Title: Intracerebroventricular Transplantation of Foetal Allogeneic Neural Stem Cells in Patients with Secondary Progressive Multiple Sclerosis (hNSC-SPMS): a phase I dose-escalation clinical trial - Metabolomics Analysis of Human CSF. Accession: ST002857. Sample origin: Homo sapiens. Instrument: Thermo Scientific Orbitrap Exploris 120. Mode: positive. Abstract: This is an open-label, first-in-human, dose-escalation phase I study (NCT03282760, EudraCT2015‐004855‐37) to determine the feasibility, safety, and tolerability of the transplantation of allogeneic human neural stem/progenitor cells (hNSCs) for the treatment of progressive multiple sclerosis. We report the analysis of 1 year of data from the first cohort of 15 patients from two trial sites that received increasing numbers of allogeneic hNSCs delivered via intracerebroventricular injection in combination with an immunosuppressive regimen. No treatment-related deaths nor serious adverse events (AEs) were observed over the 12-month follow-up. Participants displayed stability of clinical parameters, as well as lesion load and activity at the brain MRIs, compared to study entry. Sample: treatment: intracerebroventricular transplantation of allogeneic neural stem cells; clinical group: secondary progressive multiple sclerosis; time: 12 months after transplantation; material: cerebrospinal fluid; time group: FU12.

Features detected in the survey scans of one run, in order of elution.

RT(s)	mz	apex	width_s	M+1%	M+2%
42	456.994	4.3e5	1	-	-
42	261.144	4.3e5	1	-	-
42	256.093	4.1e5	1	-	-
42	144.102	3.8e5	1	-	-
42	188.128	3.7e5	1	-	-
42	283.140	3.6e5	1	-	-
42	186.112	3.3e5	1	-	-
42	233.113	3.1e5	1	-	-
42	141.018	3.0e5	1	-	-
42	224.128	2.8e5	1	-	-
42	194.117	2.8e5	1	-	-
42	212.103	2.8e5	1	-	-
42	226.045	2.7e5	1	-	-
42	217.129	2.6e5	1	-	-
42	173.042	2.5e5	1	-	-
42	257.074	2.4e5	1	-	-
42	269.074	2.2e5	1	-	-
42	152.047	2.2e5	2	-	-
42	405.049	2.1e5	1	-	-
42	258.108	2.0e5	1	-	-
42	257.113	1.8e5	1	-	-
42	189.073	1.7e5	1	-	-
42	102.128	1.6e5	2	-	-
42	190.071	1.6e5	1	-	-
42	174.112	1.4e5	1	-	-
42	251.014	1.4e5	1	-	-
42	119.016	1.2e5	1	-	-
42	246.091	1.1e5	1	-	-
42	158.081	7.1e4	4	-	-
43	384.115	7.2e5	1	-	-
43	137.046	7.1e5	1	-	-
43	291.070	5.6e5	1	-	-
43	211.069	5.2e5	1	-	-
43	245.077	5.0e5	1	-	-
43	153.041	4.9e5	1	17	-
43	148.060	4.5e5	1	-	-
43	144.982	3.2e5	1	-	-
43	217.155	2.9e5	1	-	-
43	148.043	2.6e5	1	-	-
43	156.077	2.2e5	1	-	-
43	115.050	1.7e5	1	-	-
43	155.054	1.6e5	1	-	-
43	94.065	1.5e5	2	-	-
43	174.014	1.5e5	1	-	-
43	153.066	1.2e5	1	-	-
43	158.118	1.1e5	1	-	-
43	173.128	1.1e5	1	-	-
43	218.988	1.1e5	1	-	-
43	143.034	1.1e5	5	-	-
43	274.954	1.1e5	1	-	-
43	263.016	1.1e5	2	-	-
43	172.133	9.6e4	1	-	-
43	191.962	9.2e4	2	-	-
43	108.081	8.4e4	1	-	-
43	143.082	8.2e4	1	-	-
43	142.086	7.3e4	2	-	-
43	217.105	3.6e5	2	-	-
43	168.063	2.1e5	1	-	-
43	146.081	2.0e5	2	-	-
43	171.149	1.8e5	68	-	-
43	272.020	1.6e5	1	-	-
43	173.079	1.4e5	2	-	-
43	128.071	1.3e5	66	-	-
43	141.959	1.2e5	2	-	-
43	285.242	1.2e5	28	-	-
43	106.050	1.1e5	2	-	-
43	182.985	1.1e5	1	-	-
43	277.032	9.1e4	1	-	-
43	111.055	7.8e4	1	-	-
43	213.076	6.2e4	66	-	-
43	187.096	5.6e4	4	-	-
43	132.987	5.2e5	1	-	-
43	299.258	2.2e5	68	-	-
43	426.218	2.2e5	2	-	-
43	172.977	1.9e5	1	-	-
43	249.046	1.3e5	2	-	-
43	151.035	1.2e5	2	-	-
43	210.050	1.1e5	1	-	-
43	301.975	1.0e5	1	-	-
43	124.039	9.9e4	6	-	-
43	233.982	8.3e4	1	-	-
43	231.084	8.2e4	1	-	-
43	373.025	8.1e4	1	-	-
43	561.128	6.6e4	1	-	-
43	183.086	6.1e4	2	-	-
43	343.212	3.0e5	68	-	-
43	361.222	2.8e5	68	-	-
43	593.158	1.5e5	67	-	-
43	308.879	5.8e4	1	-	-
43	195.123	5.8e4	1	-	-
43	595.156	5.5e4	65	-	-
43	303.972	4.9e4	1	-	-
43	272.795	3.9e4	4	-	-
44	265.998	4.2e5	2	10	33
44	181.072	3.3e5	4	-	-
44	477.146	2.6e5	10	-	-
44	230.021	2.4e5	2	-	-
44	205.097	8.2e4	4	-	-
44	441.189	8.1e4	3	-	-
44	248.032	6.2e4	1	-	-
44	239.149	5.7e4	3	-	-
44	434.691	4.2e4	5	-	-
44	296.926	3.8e4	2	-	-
44	188.071	7.1e4	3	-	-
44	490.652	4.3e4	5	-	-
44	498.837	4.0e4	2	-	-
44	583.208	3.9e4	4	-	-
44	312.782	9.1e4	5	-	-
44	432.694	7.4e4	5	-	-
44	370.741	7.1e4	5	-	-
44	372.738	1.2e5	5	-	-
44	185.128	6.6e4	3	-	-
44	656.226	4.8e4	4	-	-
44	376.732	4.4e4	5	-	-
45	582.208	8.5e4	4	-	-
45	478.146	8.4e4	9	-	-
45	430.697	8.0e4	5	-	-
46	147.003	4.3e4	2	-	-
46	382.693	4.2e4	5	-	-
47	236.998	4.5e5	5	6	-
47	258.980	1.8e5	4	-	-
47	316.939	8.9e4	3	-	-
47	132.987	5.2e4	4	-	-
47	133.927	4.1e4	13	-	-
47	203.975	3.6e4	8	-	-
47	170.961	4.8e4	10	-	-
47	90.007	3.8e4	3	-	-
48	206.820	4.8e4	5	-	-
48	208.818	4.3e4	5	-	-
48	266.776	3.8e4	6	-	-
48	172.956	7.0e5	9	4	35
48	324.735	5.2e4	5	-	-
48	100.510	3.5e5	1	-	-
48	131.930	1.3e5	11	-	-
49	99.014	2.1e5	2	-	-
49	90.008	1.0e5	1	-	-
49	94.045	2.1e5	4	-	-
49	105.520	1.3e5	4	-	-
49	99.010	5.8e4	5	-	-
49	82.537	6.8e5	7	-	-
49	73.532	1.2e5	5	-	-
49	110.522	8.3e4	3	-	-
49	143.040	5.3e4	5	-	-
49	134.039	5.1e4	6	-	-
49	145.990	4.9e4	5	-	-
49	167.013	4.3e4	8	-	-
49	149.940	1.1e5	10	-	-
49	108.015	7.2e4	4	-	-
49	106.520	5.3e4	8	-	-
49	182.029	5.1e4	6	-	-
50	127.979	1.0e5	4	-	-
50	83.536	9.4e4	5	-	-
50	175.955	5.5e4	7	-	-
50	158.998	4.4e4	4	-	-
50	177.008	4.3e4	5	-	-
50	83.039	3.7e4	5	-	-
50	90.008	1.1e5	7	-	-
50	191.983	4.9e4	5	-	-
51	102.553	4.2e4	5	-	-
51	183.988	3.7e4	2	-	-
51	214.004	7.0e4	6	-	-
51	190.988	1.5e5	6	-	-
51	177.039	1.4e5	4	-	-
51	186.009	5.6e4	5	-	-
51	113.017	4.7e4	6	-	-
51	270.977	3.6e4	4	-	-
51	141.018	3.6e4	4	-	-
52	162.993	5.5e4	6	-	-
52	140.996	4.8e4	16	-	-
52	173.977	3.9e4	5	-	-
53	126.972	1.4e5	5	-	-
53	170.982	1.0e5	5	-	-
53	185.983	1.0e5	52	-	-
53	186.993	9.3e4	14	-	-
53	149.956	5.3e4	4	-	-
53	128.951	9.7e4	14	-	-
53	162.967	3.7e4	18	-	-
53	204.123	3.2e5	2	-	-
53	184.986	2.4e5	59	-	-
53	144.957	5.2e4	18	-	-
53	137.988	1.5e5	11	-	-
53	160.964	3.8e4	24	-	-
54	173.042	2.7e5	2	-	-
54	135.003	1.3e5	5	-	-
54	169.977	7.5e4	8	-	-
54	211.069	6.1e4	2	-	-
54	217.003	5.8e4	6	-	-
54	161.970	4.9e4	8	-	-
54	189.008	4.0e4	4	-	-
54	140.987	2.3e5	4	-	-
54	230.982	1.9e5	4	24	-
54	476.322	1.1e5	15	31	-
54	353.266	8.9e4	16	-	-
54	233.982	6.6e5	2	-	-
54	133.032	2.0e5	1	-	-
54	166.072	1.3e5	1	-	-
54	202.988	4.5e4	3	-	-
54	230.990	4.9e5	1	-	-
54	175.024	4.7e5	1	13	-
54	262.129	4.4e5	1	-	-
54	147.029	4.3e5	1	-	-
54	236.998	4.0e5	2	-	-
54	193.034	3.9e5	1	-	-
54	166.053	3.9e5	1	-	-
54	440.981	3.8e5	1	-	-
54	159.028	3.2e5	1	-	-
54	409.020	2.4e5	1	-	-
54	241.155	2.4e5	1	-	-
54	157.013	2.4e5	1	-	-
54	247.129	2.4e5	1	-	-
54	429.025	2.1e5	1	-	-
54	229.155	2.0e5	1	-	-
54	205.029	2.0e5	2	-	-
54	291.976	1.9e5	1	-	-
54	145.513	1.8e5	1	-	-
54	219.966	1.7e5	2	-	-
54	290.978	1.7e5	1	-	-
54	148.043	1.7e5	2	-	-
54	405.238	1.6e5	68	-	-
54	139.003	1.6e5	1	-	-
54	291.988	1.5e5	1	-	-
54	285.985	1.2e5	1	-	-
54	275.009	1.2e5	2	-	-
54	307.024	1.2e5	1	-	-
54	295.974	1.1e5	1	-	-
54	251.993	1.1e5	2	-	-
54	328.983	9.8e4	1	-	-
54	594.158	9.3e4	68	-	-
54	205.987	8.9e4	2	-	-
54	125.071	7.8e4	1	-	-
54	261.009	7.7e4	1	-	-
54	460.963	7.7e4	1	-	-
54	224.128	7.5e4	5	-	-
54	338.986	7.3e4	1	-	-
54	284.134	6.8e4	1	-	-
54	201.956	5.9e4	2	-	-
54	107.040	5.4e4	2	-	-
54	262.998	5.0e4	2	-	-
54	88.004	4.7e4	23	-	-
54	256.030	4.7e4	1	-	-
54	98.034	4.5e4	2	-	-
54	202.029	4.5e4	4	-	-
54	373.105	4.5e4	24	-	-
54	333.291	4.1e4	59	-	-
55	223.064	7.1e5	68	-	-
55	250.038	5.6e5	2	9	-
55	297.082	3.6e5	65	-	-
55	74.060	2.7e5	2	-	-
55	79.018	2.3e5	50	-	-
55	113.035	1.7e5	1	-	-
55	275.124	1.4e5	1	-	-
55	174.034	1.1e5	2	-	-
55	126.055	1.0e5	59	-	-
55	115.039	8.8e4	59	-	-
55	237.221	8.1e4	61	-	-
55	369.352	7.8e4	62	-	-
55	291.951	6.1e4	2	-	-
55	83.086	5.9e4	4	-	-
55	240.987	5.8e4	3	-	-
55	299.079	5.3e4	60	-	-
55	225.043	5.0e4	31	-	-
55	88.023	4.7e4	15	-	-
55	183.988	4.7e4	3	-	-
55	159.065	4.3e4	57	-	-
55	151.075	3.6e4	19	-	-
55	267.232	3.6e4	9	-	-
55	84.045	4.8e5	51	-	-
55	136.076	2.5e5	1	-	-
55	261.058	2.5e5	3	-	-
55	152.047	1.7e5	14	-	-
55	147.044	1.3e5	1	-	-
55	341.269	8.8e4	60	-	-
55	260.972	8.2e4	1	-	-
55	229.975	6.6e4	1	-	-
55	87.092	6.5e4	54	-	-
55	173.081	5.1e4	10	-	-
55	162.076	1.6e5	2	-	-
55	389.112	1.4e5	66	27	-
55	184.058	1.3e5	1	-	-
55	171.113	1.1e5	3	-	-
55	133.515	8.8e4	2	-	-
55	86.060	6.1e4	3	-	-
55	508.189	5.0e4	19	-	-
55	293.209	4.4e4	9	-	-
56	448.291	2.4e5	27	25	-
56	114.055	1.3e5	5	-	-
56	154.047	1.2e5	2	-	-
56	132.066	9.7e4	10	-	-
56	206.012	4.8e4	3	-	-
56	313.274	7.1e5	66	-	-
56	181.053	2.7e5	2	-	-
56	110.522	7.3e4	1	-	-
56	305.098	6.0e5	5	11	-
56	148.060	1.3e5	4	-	-
56	142.966	1.1e5	6	-	-
56	298.082	6.8e4	59	-	-
56	213.037	5.3e4	2	-	-
57	372.100	4.1e5	66	-	-
57	327.080	3.3e5	4	12	-
57	373.098	3.2e5	67	-	-
57	170.982	7.5e4	8	-	-
57	191.055	7.3e4	5	-	-
57	229.032	4.9e4	4	-	-
57	269.088	4.3e4	2	-	-
57	332.288	3.2e5	65	-	-
57	190.988	1.6e5	9	-	-
57	109.515	4.3e4	19	-	-
57	359.316	3.3e5	63	25	-
57	355.070	1.3e5	66	-	-
57	113.060	4.4e4	55	-	-
57	355.284	4.1e4	62	-	-
57	110.522	9.7e4	1	-	-
57	214.004	7.1e4	8	-	-
58	126.972	1.3e5	9	-	-
58	155.003	3.9e4	5	-	-
59	183.988	4.1e4	2	-	-
59	173.978	4.1e4	8	-	-
59	110.522	9.5e4	2	-	-
59	83.039	3.7e4	38	-	-
59	120.081	2.5e5	3	10	-
60	71.029	5.4e4	17	-	-
60	225.060	7.5e4	67	-	-
60	466.127	4.7e4	55	-	-
60	86.097	6.7e5	7	-	-
60	133.105	3.5e5	8	-	-
61	100.011	5.4e5	60	-	-
62	537.150	6.7e4	65	-	-
62	87.044	4.7e4	10	-	-
62	447.117	1.4e5	68	-	-
63	153.066	8.0e4	7	-	-
63	83.038	7.4e4	31	-	-
63	244.998	6.4e4	9	-	-
63	110.522	9.8e4	4	-	-
63	112.520	5.1e4	5	-	-
63	284.295	3.9e4	65	-	-
64	168.063	8.3e4	6	-	-
64	90.507	3.7e5	68	-	-
64	218.139	5.5e4	5	-	-
64	465.127	1.7e5	60	-	-
64	146.081	1.0e5	8	-	-
64	129.066	7.7e4	11	-	-
64	257.113	5.3e4	5	-	-
65	203.972	4.6e4	5	-	-
65	253.216	1.3e5	83	-	-
66	91.505	1.3e5	64	-	-
66	256.235	4.5e4	65	-	-
66	467.801	4.2e4	56	-	-
66	447.100	4.2e4	58	-	-
66	611.169	3.7e4	43	-	-
66	120.526	4.5e4	24	-	-
66	480.157	8.1e4	56	-	-
67	189.962	6.8e4	2	-	-
67	110.542	4.2e4	19	-	-
67	217.957	1.9e5	7	-	-
67	73.532	1.3e5	41	-	-
67	233.980	4.2e4	6	-	-
67	230.985	4.2e4	6	-	-
67	250.991	5.8e4	7	-	-
67	194.042	5.3e4	7	-	-
67	250.051	4.3e4	4	-	-
67	176.032	4.2e4	9	-	-
68	91.006	1.4e5	55	-	-
68	110.522	1.2e5	2	-	-
68	149.045	9.9e4	53	-	-
68	204.985	9.8e4	6	-	-
68	209.964	8.1e4	6	-	-
68	189.962	6.6e4	3	-	-
68	112.519	4.5e4	2	-	-
68	281.051	4.3e4	44	-	-
68	204.027	1.1e5	7	-	-
68	207.972	4.8e4	7	-	-
68	157.989	4.6e4	31	-	-
68	183.988	3.8e4	2	-	-
68	230.988	3.7e4	6	-	-
68	112.967	3.6e4	53	-	-
68	122.097	3.6e4	11	-	-
68	255.232	2.4e5	67	-	-
68	116.053	1.9e5	9	-	-
69	90.009	2.1e5	51	-	-
69	745.154	3.8e4	48	-	-
69	112.520	4.3e4	5	-	-
70	267.268	4.3e4	55	-	-
70	155.003	4.2e4	7	-	-
71	183.988	3.9e4	5	-	-
71	556.173	5.6e4	52	-	-
71	101.012	6.0e4	31	-	-
71	182.962	4.3e4	58	-	-
72	374.097	5.7e4	65	-	-
72	81.521	3.2e5	57	-	-
73	99.014	4.3e5	55	-	-
73	234.947	6.4e4	37	-	-
73	429.089	5.3e4	53	-	-
73	283.190	4.8e4	65	-	-
73	391.091	8.9e4	56	-	-
73	668.178	6.3e4	66	-	-
73	116.962	3.8e4	39	-	-
73	299.062	9.2e4	59	-	-
74	101.509	1.1e5	58	-	-
74	595.137	6.1e4	65	-	-
75	314.277	1.5e5	66	-	-
